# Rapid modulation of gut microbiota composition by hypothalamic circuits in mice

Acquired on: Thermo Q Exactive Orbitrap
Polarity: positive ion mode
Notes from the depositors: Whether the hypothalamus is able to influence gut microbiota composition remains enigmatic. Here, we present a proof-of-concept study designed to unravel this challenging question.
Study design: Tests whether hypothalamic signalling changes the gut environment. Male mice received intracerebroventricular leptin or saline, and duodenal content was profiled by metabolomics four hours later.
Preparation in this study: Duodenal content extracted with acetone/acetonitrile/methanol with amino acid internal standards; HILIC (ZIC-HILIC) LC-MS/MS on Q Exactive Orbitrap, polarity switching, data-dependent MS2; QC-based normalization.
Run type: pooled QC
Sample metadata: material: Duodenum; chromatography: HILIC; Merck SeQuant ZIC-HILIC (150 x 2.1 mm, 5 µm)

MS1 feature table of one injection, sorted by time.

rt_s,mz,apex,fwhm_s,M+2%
901,159.124,3.6e4,32,-
904,132.077,1.6e6,22,-
904,262.050,6.8e5,13,-
904,160.097,3.6e5,90,-
904,304.022,3.3e5,16,-
904,169.061,2.9e5,22,-
904,133.028,2.7e5,13,-
904,248.022,1.8e5,13,-
904,345.224,1.2e5,26,-
904,412.113,1.0e5,16,-
904,782.567,6.1e4,45,-
904,219.134,6.0e4,16,-
904,234.947,5.4e4,19,-
904,409.314,5.1e4,132,-
904,139.988,4.2e4,93,-
904,158.912,4.0e4,22,-
904,294.227,3.3e4,42,-
907,144.982,1.1e6,157,-
907,136.062,9.3e5,225,-
907,88.076,7.7e5,39,-
907,384.772,5.7e5,16,-
907,197.103,3.6e5,16,-
907,157.061,3.0e5,32,-
907,142.939,2.2e5,19,-
907,252.977,1.7e5,13,-
907,137.983,1.4e5,16,-
907,322.212,1.3e5,16,-
907,171.076,1.0e5,35,-
907,194.048,9.6e4,19,-
907,257.932,9.0e4,16,-
907,206.114,7.7e4,13,-
907,138.055,4.7e4,311,-
907,396.311,4.5e4,13,-
907,107.060,4.4e4,55,-
907,252.144,4.2e4,45,-
907,271.074,3.9e4,19,-
910,294.181,9.2e5,13,-
910,227.114,3.4e5,22,-
910,317.218,3.0e5,10,-
910,361.244,2.2e5,19,-
910,389.250,1.9e5,13,-
910,357.249,9.9e4,39,-
910,389.236,8.8e4,26,-
910,326.004,8.5e4,26,-
910,173.128,5.6e4,38,-
910,275.973,4.2e4,16,-
910,181.097,3.9e4,54,-
913,361.198,2.9e5,13,-
913,345.249,2.2e5,16,-
913,600.371,1.3e5,13,-
916,397.219,6.8e4,16,-
920,326.182,3.1e5,16,-
920,97.040,7.7e4,115,-
923,319.140,1.6e6,13,-
923,240.171,9.7e5,16,-
923,123.055,8.2e5,26,-
923,331.234,5.3e5,16,-
923,188.139,2.2e5,16,-
923,359.240,1.8e5,19,-
923,184.108,1.0e5,16,-
923,200.103,6.6e4,42,-
923,515.318,5.4e4,32,-
923,81.048,4.6e4,35,-
923,291.033,4.5e4,42,-
923,529.334,3.3e4,16,-
926,416.261,2.6e5,16,-
926,189.135,2.5e5,13,-
926,375.235,1.9e5,13,-
926,150.091,4.1e4,83,-
929,505.280,1.1e5,13,-
929,103.955,3.5e4,71,-
933,150.058,1.6e6,74,-
933,317.218,7.6e5,13,-
933,121.065,6.5e5,22,-
933,361.244,3.4e5,16,-
933,347.229,3.1e5,13,-
933,356.192,1.8e5,13,-
933,114.033,1.7e5,26,-
933,83.040,1.4e5,26,-
933,149.074,1.0e5,29,-
933,231.170,1.0e5,22,-
933,159.113,1.0e5,19,-
933,139.095,8.6e4,103,-
933,137.065,8.0e4,163,-
933,312.166,7.1e4,45,-
933,192.102,6.3e4,61,-
933,185.092,5.9e4,93,-
933,282.178,5.8e4,16,-
933,210.112,5.4e4,39,-
933,147.115,5.1e4,23,-
933,202.155,5.0e4,77,-
933,114.052,4.7e4,61,-
933,94.045,4.7e4,58,-
933,167.048,4.6e4,48,-
933,154.990,4.5e4,61,-
933,87.044,4.1e4,23,-
933,137.107,4.1e4,26,-
933,168.065,3.9e4,32,-
933,144.138,3.3e4,26,-
936,76.039,1.8e6,32,-
936,190.097,2.8e5,19,-
936,478.743,1.7e5,13,-
936,442.277,1.1e5,19,-
936,132.107,6.2e4,38,-
936,377.299,5.8e4,93,-
936,77.036,3.7e4,45,-
936,400.320,3.3e4,29,-
939,151.035,9.8e5,48,-
939,165.051,2.7e5,48,-
939,192.062,1.3e5,45,-
939,400.295,7.2e4,144,-
939,142.948,4.8e4,45,-
939,80.948,4.1e4,42,-
939,174.128,3.8e4,80,-
939,72.044,3.4e4,99,-
942,383.203,2.6e5,19,-
942,89.071,1.7e5,504,-
942,384.772,1.7e5,19,-
942,161.107,1.6e5,26,-
942,181.072,9.1e4,22,-
942,196.097,8.8e4,26,-
942,87.055,6.9e4,29,-
942,199.108,6.0e4,96,-
942,192.077,5.9e4,32,-
942,444.281,5.3e4,29,-
942,154.086,4.8e4,135,-
942,126.128,4.2e4,29,-
942,636.554,3.9e4,51,-
942,169.134,3.7e4,64,-
942,136.043,3.7e4,42,-
945,374.239,1.4e5,19,-
945,381.213,8.2e4,16,-
945,584.339,6.0e4,13,-
945,110.008,4.9e4,58,-
949,255.145,1.3e6,13,-
949,464.254,1.5e5,13,-
949,783.435,1.0e5,13,-
949,440.225,6.1e4,38,-
949,199.975,5.5e4,48,-
949,168.025,5.1e4,35,-
952,347.229,5.6e5,13,-
952,388.255,4.5e5,13,-
952,107.967,2.3e5,48,-
952,361.244,2.2e5,16,-
952,492.242,1.9e5,26,-
952,414.271,1.7e5,13,-
952,153.033,1.5e5,45,-
952,371.240,9.3e4,19,-
952,432.281,9.1e4,77,-
952,90.977,7.1e4,64,-
952,96.057,5.6e4,334,-
952,123.941,5.5e4,42,-
952,81.025,5.5e4,93,-
952,196.181,5.4e4,29,-
952,445.276,5.0e4,13,-
952,160.108,3.6e4,45,-
952,330.279,3.5e4,29,-
952,639.575,3.3e4,32,-
955,271.152,8.1e5,13,-
955,541.298,3.8e5,13,-
955,418.266,2.8e5,16,-
955,192.074,9.6e4,13,-
955,435.235,7.9e4,16,-
958,280.673,1.2e5,13,-
961,76.039,1.3e6,13,-
961,83.058,3.3e5,55,-
961,203.139,2.2e5,26,-
961,345.224,1.7e5,29,-
961,187.108,1.6e5,26,-
961,173.092,1.3e5,80,-
961,229.154,1.1e5,22,-
961,231.170,8.9e4,19,-
961,217.154,7.6e4,26,-
961,443.225,7.3e4,16,-
961,222.149,6.4e4,163,-
961,380.327,6.3e4,58,-
965,375.234,1.7e5,16,-
965,205.119,1.1e5,16,-
965,331.208,9.2e4,16,-
965,329.218,4.5e4,19,-
965,170.081,3.8e4,83,-
965,173.128,3.7e4,32,-
965,149.071,3.4e4,48,-
968,118.079,1.4e6,16,-
968,164.085,8.0e5,16,-
968,157.074,7.8e5,16,-
968,311.146,5.7e5,10,-
968,187.070,4.6e5,16,-
968,164.091,2.5e5,16,-
968,333.128,2.3e5,13,-
968,93.045,1.8e5,13,-
968,269.135,1.8e5,13,-
968,294.217,1.7e5,13,-
968,82.052,1.5e5,16,-
968,256.001,1.2e5,19,-
968,339.143,9.8e4,16,-
968,224.051,8.1e4,16,-
968,174.124,6.0e4,64,-
968,138.066,5.5e4,157,-
971,76.039,1.4e6,16,-
971,306.159,4.7e5,13,-
971,156.071,4.1e5,16,-
971,317.218,2.5e5,16,-
971,115.073,5.7e4,87,-
971,152.058,5.3e4,144,-
974,409.244,2.5e5,16,-
974,200.041,2.5e5,22,-
974,208.181,8.6e4,16,-
974,209.052,7.9e4,19,-
974,497.282,5.0e4,26,-
974,97.063,3.8e4,193,-
977,123.055,7.0e5,38,-
977,83.058,3.6e5,87,-
977,124.087,3.5e5,19,-
977,114.063,3.3e5,87,-
977,274.212,3.0e5,13,-
977,81.047,1.2e5,45,-
977,349.190,1.1e5,22,-
977,471.292,5.6e4,19,-
977,457.276,5.2e4,13,-
977,249.145,4.7e4,29,-
977,90.058,4.5e4,29,-
977,186.087,4.2e4,93,-
977,216.014,4.0e4,16,-
977,439.229,3.8e4,16,-
981,107.967,2.4e5,16,-
981,253.129,2.0e5,22,-
981,343.233,6.5e4,29,-
981,243.145,3.9e4,13,-
981,402.245,3.7e4,16,-
984,161.128,3.2e5,16,-
984,883.474,5.7e4,19,-
984,511.096,5.5e4,19,-
987,347.229,2.8e5,16,-
987,303.202,1.2e5,16,-
990,349.230,1.2e6,13,-
990,176.117,9.0e5,13,-
990,111.055,8.7e5,16,-
990,197.101,8.6e5,16,-
990,489.114,6.8e5,19,-
990,130.097,4.2e5,13,-
990,118.066,2.9e5,16,-
990,158.092,2.4e5,16,-
990,371.212,2.0e5,16,-
990,184.124,1.3e5,13,-
990,83.041,1.3e5,58,-
990,120.095,1.2e5,100,-
990,152.022,1.1e5,19,-
990,275.043,9.4e4,13,-
990,184.144,9.3e4,19,-
990,358.185,9.0e4,13,-
990,663.226,8.6e4,13,-
990,212.139,5.5e4,19,-
990,180.087,5.3e4,71,-
990,186.076,3.6e4,19,-
993,76.039,1.3e6,16,-
993,62.060,7.2e5,29,-
993,191.116,1.0e5,13,-
993,219.083,9.1e4,19,-
993,260.096,8.5e4,19,-
993,213.075,6.4e4,16,-
993,157.109,6.1e4,16,-
993,207.109,5.6e4,13,-
993,214.118,5.0e4,128,-
993,172.133,4.0e4,61,-
997,83.058,3.5e5,51,-
997,375.235,3.0e5,16,-
997,361.198,1.9e5,13,-
997,278.153,1.4e5,23,-
997,282.078,9.2e4,13,-
997,191.139,9.1e4,16,-
1000,257.124,1.5e6,16,-
1000,274.187,1.4e6,19,-
1000,170.092,1.4e6,13,-
1000,246.181,8.1e5,16,-
1000,123.055,7.5e5,35,-
1000,338.182,3.2e5,13,-
1000,241.129,1.8e5,13,-
1000,181.133,1.5e5,16,-
1000,213.983,3.7e4,13,-
1000,239.149,3.6e4,199,-
1000,388.305,3.5e4,29,-
1003,76.039,1.2e6,38,-
1003,74.060,8.9e5,19,-
1003,206.055,1.3e5,142,-
1003,199.132,9.8e4,16,-
1003,290.182,9.3e4,19,-
1003,575.224,5.3e4,13,-
1003,242.150,5.2e4,125,-
1003,158.964,4.7e4,13,-
1003,202.155,4.3e4,96,-
1006,317.218,3.1e5,16,-
1006,249.095,1.3e5,10,-
1006,338.207,1.0e5,13,-
1006,298.151,9.8e4,13,-
1006,186.124,7.7e4,26,-
1006,374.239,6.1e4,19,-
1006,142.948,4.9e4,13,-
1006,483.292,3.9e4,13,-
1010,570.324,8.6e5,19,7
1010,347.228,3.1e5,19,-
1010,294.217,2.2e5,13,-
1010,333.192,1.0e5,13,-
1010,285.119,9.0e4,16,-
1010,592.306,6.2e4,13,-
1013,214.647,1.1e6,13,-
1013,79.990,9.4e5,276,-
1013,242.642,4.4e5,13,-
1013,147.106,2.5e5,16,-
1013,333.213,2.3e5,16,-
1013,414.246,1.6e5,13,-
1013,373.219,1.4e5,19,-
1013,285.666,1.3e5,19,-
1013,147.105,1.0e5,16,-
1013,106.053,8.8e4,160,-
1013,459.292,7.9e4,13,-
1013,288.228,7.2e4,10,-
1013,167.081,6.9e4,26,-
1013,84.066,5.5e4,22,-
1013,264.028,5.0e4,16,-
1013,95.064,4.2e4,35,-
1013,237.009,4.0e4,19,-
1013,92.037,3.8e4,71,-
1013,113.090,3.8e4,71,-
1016,272.171,6.9e5,13,-
1016,136.048,6.7e5,90,-
1016,293.218,4.8e5,13,-
1016,146.165,4.2e5,19,-
1016,343.208,4.0e5,16,-
1016,137.103,4.0e5,13,-
1016,148.110,3.6e5,13,-
1016,169.095,3.2e5,19,-
1016,260.171,2.4e5,13,-
1016,216.207,2.2e5,10,-
1016,187.180,2.2e5,13,-
1016,191.077,2.1e5,16,-
1016,347.137,1.8e5,13,-
1016,154.123,1.6e5,13,-
1016,247.037,1.5e5,16,-
1016,315.201,1.5e5,16,-
1016,342.177,9.1e4,13,-
1016,172.108,7.6e4,35,-
1016,288.666,7.0e4,22,-
1016,209.103,6.3e4,13,-
1016,228.171,5.4e4,26,-
1016,576.324,4.8e4,16,-
1016,269.019,4.8e4,13,-
1016,183.113,4.6e4,26,-
1016,166.080,4.2e4,119,-
1016,115.050,3.7e4,244,-
1016,77.043,3.4e4,87,-
1019,84.081,6.6e5,58,-
1019,232.165,4.7e5,13,-
1019,83.081,1.6e5,48,-
1019,386.240,1.3e5,13,-
1019,276.191,1.3e5,13,-
1019,462.267,1.1e5,13,-
1019,438.234,1.0e5,13,-
1019,114.099,1.0e5,48,-
1019,205.097,5.9e4,55,-
1019,132.107,4.7e4,26,-
1019,95.024,3.6e4,205,-
1022,128.071,1.0e6,16,-
1022,129.102,5.1e5,19,-
1022,369.249,5.0e5,19,-
1022,118.066,4.7e5,13,-
1022,121.065,4.1e5,35,-
1022,203.139,2.0e5,16,-
1022,173.128,2.0e5,16,-
1022,417.245,1.0e5,13,-
1022,284.135,6.4e4,13,-
1022,213.123,6.2e4,51,-
1022,135.088,5.7e4,35,-
1022,210.112,5.4e4,90,-
1022,171.113,5.4e4,99,-
1022,292.227,4.8e4,116,-
1022,190.107,4.8e4,87,-
1022,430.241,4.3e4,13,-
1022,156.102,4.0e4,209,-
1022,170.117,3.8e4,447,-
1026,185.128,1.5e6,19,-
1026,246.181,1.1e6,19,-
1026,506.301,4.7e4,13,-
1029,123.594,3.1e5,13,-
1029,205.155,2.6e5,16,-
1029,241.129,1.5e5,13,-
1032,257.124,9.2e5,13,-
1032,329.193,2.3e5,13,-
1032,279.106,1.8e5,13,-
1032,475.241,1.7e5,16,-
1032,83.081,1.3e5,13,-
1032,90.094,4.5e4,26,-
1032,149.071,3.4e4,209,-
1035,260.197,4.5e5,16,-
1035,111.044,1.7e5,13,-
1035,103.123,1.2e5,16,-
1035,345.213,1.1e5,22,-
1035,114.034,1.1e5,77,-
1035,187.144,8.8e4,16,-
1035,597.854,4.1e4,26,-
